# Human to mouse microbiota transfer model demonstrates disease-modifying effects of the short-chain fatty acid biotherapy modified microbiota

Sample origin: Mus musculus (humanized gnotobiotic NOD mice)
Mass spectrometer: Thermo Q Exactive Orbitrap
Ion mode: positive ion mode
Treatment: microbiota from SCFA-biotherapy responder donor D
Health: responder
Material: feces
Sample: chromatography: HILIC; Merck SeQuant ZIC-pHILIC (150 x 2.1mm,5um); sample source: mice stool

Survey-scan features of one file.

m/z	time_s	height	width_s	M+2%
203.1396	669	3.0e6	19	-
321.1787	669	2.6e6	13	-
118.0982	669	2.1e6	15	-
299.1730	669	1.5e6	11	-
291.1061	669	1.2e6	39	-
329.1714	669	1.2e6	29	-
180.1161	669	1.1e6	13	-
289.1738	669	1.1e6	16	-
292.1657	669	1.0e6	19	-
140.0686	670	1.2e6	19	-
469.2666	670	1.1e6	16	-
332.1487	670	1.1e6	40	-
295.1282	671	2.6e6	45	-
265.1552	671	1.5e6	16	-
121.0399	671	1.4e6	18	-
231.0863	671	9.7e5	36	-
275.1607	672	1.5e6	23	-
310.1393	672	1.2e6	15	-
118.0717	673	2.4e6	10	-
119.0835	673	1.6e6	11	-
118.0517	673	1.2e6	16	-
341.1711	673	9.6e5	22	-
196.0720	674	2.0e6	20	-
120.0906	674	1.5e6	16	-
353.1712	674	1.5e6	60	-
451.1449	674	9.9e5	18	-
179.0919	675	2.3e6	17	-
439.2558	675	1.5e6	16	-
206.1393	676	1.5e6	14	-
194.1182	676	1.5e6	77	-
263.1246	676	1.3e6	13	-
421.7716	676	1.1e6	17	-
266.1603	676	1.0e6	31	-
189.0752	676	3.1e6	39	-
374.1574	676	3.0e6	55	-
280.1651	676	2.2e6	18	-
119.0554	676	1.7e6	10	-
211.0948	676	1.4e6	13	-
195.1134	676	1.2e6	15	-
172.0973	676	1.2e6	45	-
343.1981	677	1.4e6	15	-
285.1445	677	1.3e6	42	-
112.0507	678	2.7e6	15	-
236.1288	678	2.6e6	14	-
158.0928	678	2.2e6	14	-
219.0867	678	1.6e6	46	-
353.1314	678	1.5e6	20	-
306.1484	678	1.3e6	14	-
284.1124	679	1.4e6	65	-
157.0976	679	1.2e6	24	-
150.0463	679	1.1e6	8	-
309.1080	679	9.6e5	29	-
241.1170	680	4.3e6	14	-
228.0870	680	4.0e6	31	-
271.1289	680	2.8e6	35	-
357.1648	680	2.4e6	29	-
243.0979	680	1.8e6	30	-
259.0794	680	1.2e6	35	-
296.0745	680	1.2e6	22	-
333.1560	680	1.2e6	15	-
188.1032	680	1.2e6	27	-
161.0644	680	1.0e6	17	-
214.0826	681	2.3e6	19	-
261.1813	681	2.2e6	18	-
231.0978	681	1.5e6	23	-
224.1286	681	1.5e6	24	-
356.7092	681	1.3e6	16	-
413.1540	681	1.1e6	10	-
104.0530	683	4.2e6	14	-
483.2469	683	2.1e6	18	-
302.1228	683	1.1e6	20	-
331.2347	684	2.2e6	23	-
336.1918	684	1.7e6	15	-
273.1571	684	1.6e6	21	-
335.1319	684	1.5e6	39	-
328.1517	684	1.2e6	12	-
257.1244	684	1.1e6	20	-
380.1559	685	2.9e6	28	-
182.1028	685	2.0e6	13	-
277.1181	685	1.6e6	20	-
303.1386	685	1.3e6	22	-
190.0714	685	1.2e6	29	-
138.0491	685	1.1e6	12	-
203.0925	685	9.9e5	27	-
314.1716	686	3.6e6	17	-
224.0922	686	1.9e6	37	-
344.0922	686	1.3e6	14	-
186.0878	686	1.2e6	17	-
157.0613	687	3.1e6	16	-
258.1333	687	2.7e6	19	-
263.0894	687	2.0e6	16	-
283.1284	688	4.3e6	29	-
434.1657	688	3.2e6	23	-
272.1250	688	2.9e6	18	-
241.1069	688	2.2e6	15	-
221.1136	688	1.6e6	35	-
431.1783	688	1.5e6	37	-
382.1620	688	1.5e6	27	-
206.0666	689	2.5e6	14	-
454.1941	689	1.5e6	17	-
